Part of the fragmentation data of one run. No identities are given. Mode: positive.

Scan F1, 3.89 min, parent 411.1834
strong (>30%): 104.993 131.061 133.078 175.086 181.082 182.119 237.117 262.978 291.874 307.906 313.233 338.125 349.891 356.159 365.149 367.135 377.201 393.183 394.171
medium (5-30%): 139.855 272.029 409.179

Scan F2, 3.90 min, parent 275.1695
strong (>30%): 215.155 243.150
medium (5-30%): 131.060 132.068 133.075 145.075 146.083 159.059 216.157 244.152 259.182
weak (<5%): 60.991 72.960 105.063 129.045 159.096 169.074 173.109 177.077 187.093 229.140 262.134

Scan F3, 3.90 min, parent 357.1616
strong (>30%): 235.099 236.107 237.111
medium (5-30%): 163.073 168.070 184.124 195.079 196.086 197.097 209.094 221.078 222.092 238.114 340.154 342.145 343.152
weak (<5%): 57.000 102.885 132.071 134.081 210.099 248.858

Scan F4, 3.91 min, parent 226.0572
strong (>30%): 153.044 180.055 198.067
medium (5-30%): 78.903 101.080 130.041 152.806 153.995 154.048 171.048 181.057 197.773 199.068 209.051 226.059
weak (<5%): 103.037 133.065 170.077 180.016 199.121 209.008 221.095

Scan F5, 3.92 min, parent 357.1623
strong (>30%): 236.107 237.111
medium (5-30%): 209.096 221.083 235.098 238.119 249.105 342.145
weak (<5%): 98.974 139.113 179.976 196.084 220.085 223.106 233.094 246.106 251.129 314.068 340.143 341.163 343.153 355.178

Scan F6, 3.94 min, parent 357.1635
strong (>30%): 221.084 235.097 236.106
medium (5-30%): 65.888 105.033 147.933 196.084 209.094 231.156 234.120 235.146 237.112 237.148 238.115 251.125 262.985 308.199 314.219 328.124 341.212 342.138 342.173

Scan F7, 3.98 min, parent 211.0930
strong (>30%): 184.088 194.071
medium (5-30%): 70.912 100.938 112.954 118.062 121.869 140.050 142.067 144.067 155.061 156.075 157.083 167.065 168.064 170.073 170.845 171.098 182.077 183.081 185.090 195.075

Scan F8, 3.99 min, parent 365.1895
strong (>30%): 235.099 236.107 237.104 247.095 264.057 264.146 279.067 291.152 323.140 324.103
medium (5-30%): 151.102 245.111 246.099 266.067 270.978 276.145 280.071 281.206 305.131 322.132 339.122 353.154

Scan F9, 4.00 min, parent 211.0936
strong (>30%): 140.051 143.064 156.080 157.077 167.064 183.075 184.086 185.067 194.072 195.078 196.093
medium (5-30%): 104.047 108.910 111.020 119.049 131.086 144.079 153.044 168.065 168.086 170.903 193.070

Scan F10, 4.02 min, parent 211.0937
strong (>30%): 144.067 157.076 183.086 184.087 194.073 195.081
medium (5-30%): 81.884 93.899 94.032 105.866 123.115 130.993 132.078 151.048 156.063 168.072 170.072 171.083 185.094 186.093 197.108 209.086

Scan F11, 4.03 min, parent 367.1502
strong (>30%): 132.067 155.127 160.977 161.066 233.089 240.920 243.179 247.106 249.109 268.082 270.072 279.076 281.070 298.165 321.112 322.128 323.105 325.157 329.194 332.138 348.156 349.263

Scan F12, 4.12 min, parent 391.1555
strong (>30%): 211.094 233.084 234.087
medium (5-30%): 131.052 136.025 145.079 149.024 157.103 159.091 171.095 205.063 207.943 234.132 236.109 247.108 261.735 274.189 290.944 327.206 327.242 374.137 385.902

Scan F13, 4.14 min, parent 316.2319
strong (>30%): 299.213
medium (5-30%): 132.067 145.075 271.218 300.216
weak (<5%): 131.060 272.222 298.230 301.222

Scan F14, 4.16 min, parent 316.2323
strong (>30%): 299.213
medium (5-30%): 132.067 145.077 271.219 272.220 300.215
weak (<5%): 131.061 146.081 298.228 301.218

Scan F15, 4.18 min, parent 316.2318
strong (>30%): 271.218 299.214
medium (5-30%): 132.067 145.076 272.223 300.217
weak (<5%): 131.059 133.076 146.080 173.100 187.124 243.184 297.195 298.229 301.219 314.226

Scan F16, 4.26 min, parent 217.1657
strong (>30%): 132.067 145.076
medium (5-30%): 119.060 131.060 133.073 146.086 158.087
weak (<5%): 55.006 63.084 85.122 105.894 126.116 130.066 132.104 133.876 134.076 142.955 156.996 159.097 161.110 175.124 183.100

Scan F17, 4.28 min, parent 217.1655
strong (>30%): 132.068
medium (5-30%): 119.061 131.059 133.074 145.076 146.084 159.092
weak (<5%): 46.943 58.928 74.056 142.079 160.090 161.115 173.112 175.121

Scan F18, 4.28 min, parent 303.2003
strong (>30%): 285.196
medium (5-30%): 132.067 137.054 145.076 159.091 250.084 257.202 258.199 286.202
weak (<5%): 113.062 131.854 133.075 146.078 147.107 156.050 172.100 174.197 181.093 207.178 285.112 285.256 286.241

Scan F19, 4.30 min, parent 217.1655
strong (>30%): 131.061 132.068 145.076
medium (5-30%): 45.998 68.010 82.028 91.892 95.873 98.974 104.047 115.067 119.060 132.978 133.074 142.956 146.083 147.090 159.045 159.096 161.114 172.095 196.999

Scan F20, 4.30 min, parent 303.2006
strong (>30%): 257.205 285.200 303.205
medium (5-30%): 113.056 123.121 132.069 133.072 134.074 142.162 145.074 158.079 159.063 160.095 169.067 184.977 194.082 203.120 229.173 258.204 286.201 287.201 289.141

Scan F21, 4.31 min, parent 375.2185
strong (>30%): 215.157 243.151 261.158 317.184
medium (5-30%): 146.088 158.084 159.123 172.986 173.109 179.123 205.131 235.101 244.155 255.188 262.159 290.964 299.183 318.183 319.199 340.214 357.167 358.221

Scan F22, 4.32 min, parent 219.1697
strong (>30%): 132.068 203.145 217.172
medium (5-30%): 105.068 109.929 119.085 121.099 130.079 131.061 133.103 138.102 145.073 160.121 161.131 163.107 173.097 174.097 175.143 187.109 188.119 203.178 204.149

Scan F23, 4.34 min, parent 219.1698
strong (>30%): 133.100 203.143
medium (5-30%): 105.067 119.087 131.082 135.079 145.076 145.101 146.070 146.104 147.080 147.097 147.119 156.066 159.079 161.097 161.134 170.107 173.095 187.113 188.119 204.147

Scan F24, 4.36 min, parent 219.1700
strong (>30%): 119.085 133.102 134.107 147.117 156.067 161.134 171.093 203.143 204.143
medium (5-30%): 98.971 105.069 121.099 129.056 131.057 132.069 145.101 157.074 161.097 170.110 173.097 188.117 199.091

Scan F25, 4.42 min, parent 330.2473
strong (>30%): 285.234 313.230 314.230 330.252
medium (5-30%): 84.900 131.061 132.067 145.076 147.122 149.057 159.108 164.914 173.798 184.059 185.078 199.127 201.137 225.048 285.072 293.906 294.748 312.255

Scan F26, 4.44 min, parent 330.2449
strong (>30%): 313.227 314.227
medium (5-30%): 132.064 149.063 183.932 184.102 191.176 193.872 199.124 204.149 229.933 250.942 259.059 271.249 276.234 282.031 284.940 285.233 286.238 289.165 302.182 327.119

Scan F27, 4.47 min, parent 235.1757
strong (>30%): 217.159 233.191
medium (5-30%): 107.081 133.065 133.099 142.081 143.084 145.104 147.117 148.117 159.118 161.096 176.118 187.111 201.131 202.131 203.141 218.164
weak (<5%): 119.045 145.084 175.907 184.120

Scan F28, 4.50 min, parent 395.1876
strong (>30%): 131.066 139.949 159.118 233.199 236.107 237.120 257.863 265.153 274.109 275.101 289.142 290.150 301.140 302.138 303.137 304.166 352.156 354.160 366.198 377.147 378.163 393.176

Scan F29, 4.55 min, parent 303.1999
strong (>30%): 132.069 243.187 271.184 272.184 303.204
medium (5-30%): 119.058 131.057 145.077 146.084 172.100 215.118 216.152 222.092 227.195 243.151 251.097 257.094 261.156 272.253 274.047 285.196 285.228

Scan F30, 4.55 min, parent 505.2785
strong (>30%): 243.148
medium (5-30%): 125.104 128.945 162.908 222.994 241.142 244.157 245.139 257.081 261.165 262.978 276.915 279.163 286.951 298.938 304.970 312.937 317.185 318.186 335.196 487.285 488.282

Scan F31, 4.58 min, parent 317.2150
strong (>30%): 271.221 299.212
medium (5-30%): 105.031 132.066 133.104 134.090 146.085 150.062 158.109 166.063 171.092 173.106 184.991 187.124 201.138 214.949 216.123 234.089 287.113 300.213 301.214 301.239

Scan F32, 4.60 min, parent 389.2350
strong (>30%): 132.067 243.188 261.196 371.236
medium (5-30%): 97.131 111.037 145.076 148.071 153.093 162.097 170.957 174.110 201.139 229.165 230.942 237.145 238.952 244.189 260.081 327.119 354.216 372.241

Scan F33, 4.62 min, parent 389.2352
strong (>30%): 132.067 173.109 243.187 244.184 261.197 262.205 371.236
medium (5-30%): 111.043 113.098 122.108 133.088 145.079 146.082 149.024 157.133 157.821 215.168 235.097 263.204 280.927 355.272 387.164

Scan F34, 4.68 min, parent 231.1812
strong (>30%): 132.068 145.076
medium (5-30%): 119.059 131.060 133.071 146.082 159.090
weak (<5%): 120.067 134.076 147.091

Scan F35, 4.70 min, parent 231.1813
strong (>30%): 132.068 145.077
medium (5-30%): 119.059 131.061 133.072 146.082 159.092

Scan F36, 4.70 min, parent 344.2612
strong (>30%): 299.247 327.246 328.250
medium (5-30%): 74.894 93.081 131.061 132.059 132.090 145.069 146.080 187.123 189.941 219.095 221.193 225.072 229.163 231.193 243.188 253.210 278.845 285.310 311.178

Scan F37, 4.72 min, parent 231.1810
strong (>30%): 132.068 145.077
medium (5-30%): 119.060 131.061 133.074 146.083 158.083 159.092
weak (<5%): 92.048 101.124 107.046 120.997 121.075 121.876 134.073 138.078 157.078 162.115 172.101 188.125 200.121 227.747

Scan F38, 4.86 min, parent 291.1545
strong (>30%): 248.106
medium (5-30%): 128.943 132.955 137.084 159.086 192.063 196.091 203.151 216.989 219.098 221.077 222.084 228.149 234.089 235.091 245.085 247.095 247.131 249.108 258.141 263.146 274.136

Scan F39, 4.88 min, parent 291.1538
strong (>30%): 234.093 248.105
medium (5-30%): 118.062 132.068 170.905 173.122 186.042 196.077 222.072 222.116 234.053 235.103 236.099 238.025 243.055 245.081 246.101 247.098 247.131 249.116 274.137 289.154

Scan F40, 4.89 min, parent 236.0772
strong (>30%): 85.948 119.056 119.084 131.061 132.060 132.076 134.095 134.148 143.160 144.060 145.077 146.075 147.088 150.931 161.068 174.906 183.908 188.876 207.081 208.101 234.087 234.187

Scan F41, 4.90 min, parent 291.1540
strong (>30%): 247.097 248.105 274.135
medium (5-30%): 114.949 131.059 196.099 212.105 222.107 223.276 227.747 233.126 234.093 235.096 235.128 236.104 246.097 259.145 260.139 263.125 265.779 289.155 289.188

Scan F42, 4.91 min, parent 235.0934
strong (>30%): 54.983 57.931 59.887 93.055 131.062 132.069 132.086 144.060 149.102 154.040 164.014 195.081 204.943 208.078 217.825 223.116 233.083 233.199
medium (5-30%): 147.117

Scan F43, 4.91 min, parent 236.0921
strong (>30%): 92.046 107.062 131.057 144.054 154.979 171.082 176.084 181.082 207.077 208.092 219.050 220.274 232.907 234.093
medium (5-30%): 98.978 136.078

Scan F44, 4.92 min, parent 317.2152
strong (>30%): 132.069 243.152 244.151 299.247
medium (5-30%): 105.027 145.074 146.089 159.063 159.097 183.084 195.131 201.141 215.157 216.161 236.151 249.115 261.161 272.246 273.902 284.170 291.160 300.249

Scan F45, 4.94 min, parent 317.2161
strong (>30%): 215.158 243.150 244.152
medium (5-30%): 132.068 133.075 139.103 145.074 146.084 181.079 182.086 183.090 187.123 221.030 248.111 261.159 269.141 291.161 291.198 292.168 299.251 300.252 315.253

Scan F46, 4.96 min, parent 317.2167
strong (>30%): 132.069 215.154 243.149 244.149 299.253
medium (5-30%): 133.073 145.071 172.106 181.076 182.086 235.092 248.191 271.093 271.214 275.105 280.261 289.141 291.159 292.167 299.200 300.256 315.237

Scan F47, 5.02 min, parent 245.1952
strong (>30%): 95.085 97.064 97.105 100.075 101.060 107.085 110.100 125.096 132.068 139.145 145.076 146.080 162.931 163.151 172.101 173.112 173.130 180.174 190.160 191.141 208.164 229.142

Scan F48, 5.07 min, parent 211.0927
strong (>30%): 167.060 168.075 183.080 184.086 185.083 190.975 194.073 195.076
medium (5-30%): 90.118 96.062 117.055 154.045 182.079 182.957 185.925 193.067 196.079

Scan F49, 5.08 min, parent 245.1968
strong (>30%): 132.068 145.076
medium (5-30%): 119.060 131.059 133.072 146.084 147.089 159.091 243.186
weak (<5%): 110.056 113.110 117.012 158.079 184.118 185.773 187.121 199.081 215.164 233.266

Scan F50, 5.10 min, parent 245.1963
strong (>30%): 131.060 132.069 145.074
medium (5-30%): 65.967 88.916 119.060 136.989 146.081 147.069 149.094 159.090 161.093 170.955 172.090 173.112 187.124 201.138 216.161 218.004 224.106 226.922 229.132

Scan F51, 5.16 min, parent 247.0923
strong (>30%): 119.059 129.045 245.203
medium (5-30%): 69.886 71.097 92.044 118.873 120.041 128.120 132.070 145.075 147.053 148.949 155.083 191.044 193.169 198.246 207.081 220.084 230.182 231.087 245.126

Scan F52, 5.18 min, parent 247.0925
strong (>30%): 119.060 129.044 132.068 147.055 245.199
medium (5-30%): 79.940 86.902 102.036 120.047 128.062 130.041 133.081 146.084 155.061 159.083 164.914 166.935 186.131 199.132 216.936 221.110 244.928

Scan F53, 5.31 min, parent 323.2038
strong (>30%): 78.894 147.112 160.912 172.973 188.014 223.211 226.102 232.080 238.116 252.141 253.260 258.998 266.131 266.161 267.144 268.173 292.156 292.204 293.174 300.839 307.175 320.806

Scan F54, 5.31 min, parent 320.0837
strong (>30%): 104.990 156.948 195.150 211.087 224.103 238.117 259.110 265.134 267.154 274.114 293.175 299.238 307.177
medium (5-30%): 105.084 164.925 200.115 211.112 227.117 244.166 301.150 304.128 318.119

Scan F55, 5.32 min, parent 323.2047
strong (>30%): 158.086 178.158 184.902 201.110 224.103 238.104 239.106 251.119 262.991 266.149 267.149 289.108 307.083 307.180 316.309 321.223
medium (5-30%): 167.918 224.130 226.099 251.157 273.156 274.179

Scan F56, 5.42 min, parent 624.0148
strong (>30%): 622.029
medium (5-30%): 393.972 455.992 477.994 540.006 558.019
weak (<5%): 287.943 331.955 350.956 395.969 413.980 415.973 475.990 476.995 478.987 541.006

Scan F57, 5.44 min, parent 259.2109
strong (>30%): 98.976 132.070 145.077
medium (5-30%): 60.075 95.086 119.062 123.115 133.072 143.064 146.077 159.088 160.095 187.126 207.027 207.047 209.020 212.160 223.116 225.069 229.165 243.182 257.193

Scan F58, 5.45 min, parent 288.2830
strong (>30%): 209.100 248.107 274.130
medium (5-30%): 107.087 220.099 221.084 227.108 230.199 235.096 242.053 246.099 247.095 249.100 249.128 255.156 259.104 261.115 269.167 270.285 271.181 272.085 273.083

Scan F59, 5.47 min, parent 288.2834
strong (>30%): 248.105
medium (5-30%): 93.066 106.079 107.093 132.071 134.944 141.092 159.081 171.030 173.075 182.079 197.097 204.949 220.094 234.088 235.094 242.064 244.101 247.097 251.198 272.095 274.128

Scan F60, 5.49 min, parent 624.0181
strong (>30%): 622.030
medium (5-30%): 477.990 540.005 558.012
weak (<5%): 269.936 287.944 289.944 351.963 393.971 413.979 415.973 455.993 475.991 541.008 624.025

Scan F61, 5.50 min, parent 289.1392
strong (>30%): 233.084 234.092
medium (5-30%): 194.068 209.081 235.096 236.102 247.100 248.106 261.115
weak (<5%): 48.984 167.059 170.046 194.098 195.080 219.083 221.084 223.883 249.111 272.118 273.113 274.112 274.143

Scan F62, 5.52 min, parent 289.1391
strong (>30%): 234.090 235.094 248.105
medium (5-30%): 160.136 233.085 247.098 259.098 260.107 272.117 273.117 274.137
weak (<5%): 161.199 167.056 168.066 206.072 213.189 220.879 222.089 223.098 234.013 244.081 244.940

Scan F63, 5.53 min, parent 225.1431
strong (>30%): 103.057 111.074 121.065 149.063 149.099 167.066 177.092 195.100 195.149 196.118 200.993 209.104 210.128
medium (5-30%): 94.061 95.084 101.863 115.052 123.079 134.070 168.076 199.076 210.982

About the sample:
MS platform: impact
Run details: method: injection 20 uL; material: sea surface water; extract: C18 solid-phase filter
Data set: CAICE CARB C18 Aerosol Headspace Samples Maxis Impact LCMS Runs
Accession: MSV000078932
